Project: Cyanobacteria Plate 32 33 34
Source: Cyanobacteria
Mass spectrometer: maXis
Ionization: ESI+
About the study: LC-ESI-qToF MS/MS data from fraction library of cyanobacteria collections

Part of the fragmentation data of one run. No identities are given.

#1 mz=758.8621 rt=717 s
over 60%: m/z 115.075 117.091 175.133 233.174 651.424 758.855
25 to 60%: m/z 99.081 101.058 173.115 179.116 208.136 215.145 237.153 259.171 331.208 335.245 359.230 375.236 389.249 415.271 433.275 447.293 465.653 467.314 489.817 505.331 549.364 553.391 563.374 607.399 664.430 665.443 695.466 751.205 752.858 753.509

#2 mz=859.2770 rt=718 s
over 60%: m/z 117.091 161.117 219.157 549.364 607.404 857.580
25 to 60%: m/z 103.076 113.061 115.076 147.101 173.118 175.134 233.177 375.238 389.252 433.277 447.293 491.320 505.335 535.345 593.389 621.422 651.427 663.425 665.444 709.469 723.485 767.516 768.518 781.526 825.556 854.924 855.582 855.927 856.590 859.282

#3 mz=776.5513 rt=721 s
over 60%: m/z 776.540
25 to 60%: m/z 117.091 389.251 447.295 505.338 549.362 563.379 607.401 621.419 665.445 679.460 723.485 737.501 772.193
5 to 25%: m/z 115.074 157.124 161.118 175.134 186.123 219.161 233.176 313.199 433.277 491.322 497.314 561.361 564.381 608.411 622.423 666.448 677.443 709.472 724.488 738.508 772.531 772.869

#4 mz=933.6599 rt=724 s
over 60%: m/z 933.663
5 to 25%: m/z 309.279 310.282 607.396 651.427 929.708 930.725 931.647 932.153
up to 5%: m/z 103.075 115.076 117.092 143.107 161.115 165.088 226.165 233.180 271.187 273.196 313.278 353.251 375.234 433.283 491.321 492.320 535.334 595.542 665.439 680.474 693.452 709.485 710.466 811.525 869.578 877.602 931.717

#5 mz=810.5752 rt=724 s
over 60%: m/z 115.074 117.091 389.251 447.293 491.316 505.333 549.363 563.375 607.404 621.420 665.445 723.486 808.871 810.578
25 to 60%: m/z 101.061 161.118 173.117 175.134 179.116 233.174 433.275 608.404 651.430 666.450 679.458 709.468 710.475 737.500 767.513 781.523 806.218 806.552 806.891 807.216 807.562 807.893

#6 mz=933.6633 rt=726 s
over 60%: m/z 933.668
5 to 25%: m/z 97.065 101.058 115.075 117.092 147.101 161.117 163.140 173.115 175.132 215.139 263.190 285.165 295.204 309.282 310.281 339.288 349.259 433.272 472.019 513.596 577.507 607.403 679.453 695.459 723.481 811.538 812.531 825.547 869.584 883.617 911.259 929.960 930.725 931.646 932.149

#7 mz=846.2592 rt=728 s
over 60%: m/z 842.898 843.238 843.570
25 to 60%: m/z 113.059 117.091 161.118 162.119 175.133 219.161 233.174 433.280 491.325 549.358 621.414 825.560 843.905 844.243
5 to 25%: m/z 115.075 155.107 173.117 208.137 313.194 371.241 375.233 437.322 505.340 550.359 607.401 608.407 665.445 666.452 709.477 721.468 781.526 844.599 846.262

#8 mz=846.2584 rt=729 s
over 60%: m/z 175.133 843.575
25 to 60%: m/z 115.076 117.091 173.119 219.160 767.509 842.905 843.241 843.906 844.249 846.255
5 to 25%: m/z 103.077 137.105 143.106 161.119 172.110 174.119 205.142 213.148 233.175 389.253 433.281 491.320 547.351 549.362 563.379 593.401 607.405 637.428 665.449 709.469 723.483 724.494 781.526 825.549

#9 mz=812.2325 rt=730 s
over 60%: m/z 812.232
25 to 60%: m/z 665.446
5 to 25%: m/z 115.075 117.091 161.117 175.132 233.174 389.252 433.276 447.294 491.318 492.326 505.335 549.361 550.366 561.363 563.375 607.404 621.418 651.431 666.447 679.460 709.469 723.488 724.492 737.502 767.513 781.527 795.540 806.222 806.566 806.886 809.219 809.542 810.244 810.580

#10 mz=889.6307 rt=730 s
over 60%: m/z 889.639
5 to 25%: m/z 115.075 117.092 147.102 157.120 161.118 175.133 179.116 205.145 208.137 219.159 231.160 277.204 309.276 310.281 329.190 332.211 433.280 447.300 491.315 503.316 505.335 549.363 593.386 607.401 621.420 651.426 665.444 709.472 723.491 753.505 767.522 825.556 885.681 886.696 887.571

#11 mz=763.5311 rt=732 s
over 60%: m/z 563.375 621.417 763.532
25 to 60%: m/z 117.091 173.116 175.133 233.176 389.252 433.269 447.294 491.317 549.359 607.401 665.442 679.457 723.485 758.191 760.189 760.514 761.522
5 to 25%: m/z 115.077 157.120 161.116 375.232 448.305 503.319 505.332 622.429 677.445 724.490 735.483 737.499 757.855 760.846 761.875 762.006

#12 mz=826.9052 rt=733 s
over 60%: m/z 826.908
25 to 60%: m/z 447.293 563.378 607.398 781.525
5 to 25%: m/z 99.082 117.092 175.133 233.174 375.233 389.252 433.277 491.318 505.332 549.363 550.361 561.358 593.387 621.413 637.411 663.427 665.445 709.474 723.481 724.486 738.501 767.510 795.539 811.538 820.894 821.227 823.882 824.283 824.540 824.923 825.250

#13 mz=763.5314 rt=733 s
over 60%: m/z 447.295 563.377 763.532
25 to 60%: m/z 117.092 173.116 175.133 389.248 491.319 505.333 607.401 621.415 679.459 735.477 737.501 760.182 760.516 760.849 761.537 762.001
5 to 25%: m/z 115.073 147.105 157.119 186.122 233.175 313.200 375.237 506.338 549.356 619.399 665.445 677.443 723.491 757.519 757.854 758.190 761.888

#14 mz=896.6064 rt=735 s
over 60%: m/z 896.607
25 to 60%: m/z 894.956
5 to 25%: m/z 103.075 115.075 117.091 161.116 447.294 491.320 549.364 607.405 651.430 665.445 893.301 893.635 894.621
up to 5%: m/z 147.101 173.118 175.134 233.176 477.305 505.335 535.345 593.388 608.400 621.422 695.455 709.476 723.489 753.497 767.511 768.517 781.530 825.555 892.592 892.637 893.961

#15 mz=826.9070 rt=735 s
over 60%: m/z 826.905
25 to 60%: m/z 824.922
5 to 25%: m/z 101.080 115.075 117.090 150.097 157.120 161.116 173.116 175.132 179.114 291.216 335.245 389.251 407.262 433.279 447.291 505.335 549.357 563.378 593.387 607.409 608.400 621.419 665.448 709.468 723.483 737.497 767.513 781.525 820.892 821.556 823.549 824.303 824.550 825.261

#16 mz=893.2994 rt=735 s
over 60%: m/z 117.093 175.132 447.292 491.318 549.362 563.378 607.404 709.472 767.511 825.553 889.631 890.634 891.610 893.300
25 to 60%: m/z 115.075 161.119 219.160 233.175 375.235 433.277 477.305 593.390 621.421 637.416 651.429 665.444 679.460 695.454 753.496 768.515 781.528 811.546 883.595 889.272 890.283 891.622

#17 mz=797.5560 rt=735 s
over 60%: m/z 117.091 175.132 794.198 794.537 794.870 795.199
25 to 60%: m/z 113.059 159.101 173.118 231.159 233.174 266.181 291.214 447.292 448.297 491.321 505.335 535.348 549.358 563.378 593.388 607.398 621.418 665.443 666.451 679.466 723.487 737.504 781.528 795.545 797.559
5 to 25%: m/z 157.105 205.145 208.138 309.224 767.509

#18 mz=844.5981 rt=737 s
over 60%: m/z 117.091 175.132 447.293 607.401 621.417 665.440 723.487 777.549 842.901 844.606
25 to 60%: m/z 103.076 115.075 161.117 173.117 233.175 291.218 371.234 389.248 433.277 491.318 505.333 549.361 550.364 563.375 593.389 651.427 666.445 679.458 709.472 767.504 781.524 839.569 840.254 840.573 840.920 841.926

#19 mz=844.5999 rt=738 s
over 60%: m/z 117.091 175.131 549.361 607.402 665.445 723.487 767.512 781.529 840.573 840.915 842.899 844.601
25 to 60%: m/z 115.076 161.117 186.122 233.175 375.238 389.253 433.281 447.294 477.302 491.323 492.323 505.333 563.376 608.407 651.429 666.450 677.445 679.463 709.473 724.491 777.550 840.248 841.245 841.577

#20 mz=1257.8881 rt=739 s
over 60%: m/z 117.091 173.118 1257.885
25 to 60%: m/z 103.077 115.076 157.103 161.115 175.133 179.117 205.144 231.163 233.176 266.173 491.319 607.408 651.438 1253.369
5 to 25%: m/z 133.086 143.107 145.124 192.122 216.142 221.142 228.153 230.148 236.149 243.159 431.266 473.307 535.339 549.364 665.441 666.447 679.452 781.531 1254.348

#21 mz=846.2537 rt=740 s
over 60%: m/z 846.254
5 to 25%: m/z 115.076 117.091 175.133 179.116 233.175 389.251 433.277 447.294 491.319 505.336 549.363 563.375 593.383 607.400 608.408 621.417 651.428 665.447 666.448 679.462 709.470 723.486 753.500 767.511 779.513 781.530 825.555 839.572 840.243 840.575 841.250 843.230 843.566 844.267 844.605

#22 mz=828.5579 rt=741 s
over 60%: m/z 828.557
5 to 25%: m/z 115.075 117.090 161.118 173.119 175.132 433.279 491.318 505.331 549.358 621.418 665.442 737.500 826.574 826.906
up to 5%: m/z 101.077 103.076 147.102 219.157 233.176 255.179 277.195 331.210 389.251 447.288 504.334 563.379 607.403 608.408 622.415 738.500 781.528 795.535 811.538 825.563 825.912

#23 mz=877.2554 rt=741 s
over 60%: m/z 877.262
25 to 60%: m/z 875.600
5 to 25%: m/z 101.060 115.075 117.091 143.108 157.121 161.116 173.118 175.132 231.160 233.176 375.237 389.253 415.273 433.278 491.316 492.325 505.335 517.336 549.360 563.383 589.386 593.385 607.404 621.419 651.428 665.443 709.470 723.487 753.493 767.518 781.525 874.283 874.589 875.270

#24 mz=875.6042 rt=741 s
over 60%: m/z 161.116 491.319 875.606
25 to 60%: m/z 115.075 117.090 130.098 147.100 157.119 173.115 175.135 208.137 219.157 233.174 331.208 357.223 433.277 447.295 489.303 505.337 549.363 563.378 607.400 651.433 665.446 679.463 709.471 723.484 724.490 753.497 767.514 781.531 795.549 825.555 837.559 839.568 873.622

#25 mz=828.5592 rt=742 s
over 60%: m/z 828.563
25 to 60%: m/z 826.574 826.905
5 to 25%: m/z 113.060 115.076 117.092 161.117 173.116 175.133 208.137 213.147 219.159 295.205 389.257 433.273 447.296 491.322 492.320 549.362 550.363 563.374 593.384 607.400 608.406 651.429 665.446 679.462 709.474 723.486 724.494 737.507 767.517 781.533 820.908 821.571 825.561

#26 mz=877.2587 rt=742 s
over 60%: m/z 877.260
25 to 60%: m/z 875.274
5 to 25%: m/z 97.065 115.079 117.092 143.106 147.101 157.125 161.118 173.117 175.133 179.119 219.161 233.175 375.240 389.255 433.280 477.299 491.324 505.336 506.339 535.342 547.357 549.364 563.381 607.408 608.406 652.436 665.446 709.474 723.484 753.498 767.517 874.604 874.950 875.616

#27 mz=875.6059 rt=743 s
over 60%: m/z 175.132 607.405 767.506 875.610
25 to 60%: m/z 97.064 103.076 113.062 117.092 143.107 147.099 161.117 173.117 179.115 205.147 219.159 227.147 259.173 263.185 291.216 389.254 433.277 447.290 477.312 505.336 549.363 629.446 651.435 709.472 723.489 781.533 825.553 848.239 848.565 869.592 872.614 872.977

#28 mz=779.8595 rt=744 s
over 60%: m/z 777.549 779.863
25 to 60%: m/z 778.212
5 to 25%: m/z 115.074 117.091 159.136 161.115 173.118 175.133 186.125 208.139 219.157 231.159 233.178 244.163 277.198 302.211 313.283 389.252 433.276 447.291 448.304 497.313 505.338 549.358 563.379 607.397 621.417 623.429 665.453 679.464 723.488 776.520 777.014 777.272 777.872

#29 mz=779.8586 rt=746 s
over 60%: m/z 779.861
25 to 60%: m/z 777.547
5 to 25%: m/z 115.076 117.089 157.104 159.098 173.116 175.135 219.158 233.176 251.188 257.175 288.692 302.214 371.238 389.248 447.293 497.311 505.333 521.300 549.358 563.377 575.388 607.402 621.415 679.465 723.486 772.208 772.540 776.520 776.763 777.021 777.270 777.701 777.873 778.213

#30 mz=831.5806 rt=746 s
over 60%: m/z 828.557 828.890 829.227
25 to 60%: m/z 175.133 828.227
5 to 25%: m/z 115.076 117.090 159.102 161.117 173.118 219.161 231.159 233.175 313.200 375.232 389.248 447.292 469.330 549.360 550.368 563.376 607.398 621.417 665.444 679.461 709.469 723.487 767.519 781.524 825.550 825.906 826.554 827.585 829.568 829.906 831.583

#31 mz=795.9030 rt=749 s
over 60%: m/z 117.091 389.251 447.293 505.335 563.375 607.400 621.419 665.449 679.463 723.487 737.502 791.551
25 to 60%: m/z 115.077 157.102 173.118 175.133 233.175 244.166 331.209 491.320 549.362 564.384 593.385 619.401 622.422 666.448 677.439 721.467 735.484 767.517 781.528 791.877 792.213 792.556 794.202 795.903

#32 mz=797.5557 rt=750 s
over 60%: m/z 797.555
5 to 25%: m/z 117.091 161.118 173.118 175.133 233.174 389.251 433.274 447.293 491.317 505.336 549.362 563.376 607.403 621.415 665.445 667.454 677.443 679.460 680.464 721.477 723.484 724.486 737.505 781.526 782.532 790.230 791.546 791.884 792.212 793.533 794.195 794.536 794.872 795.558 795.908
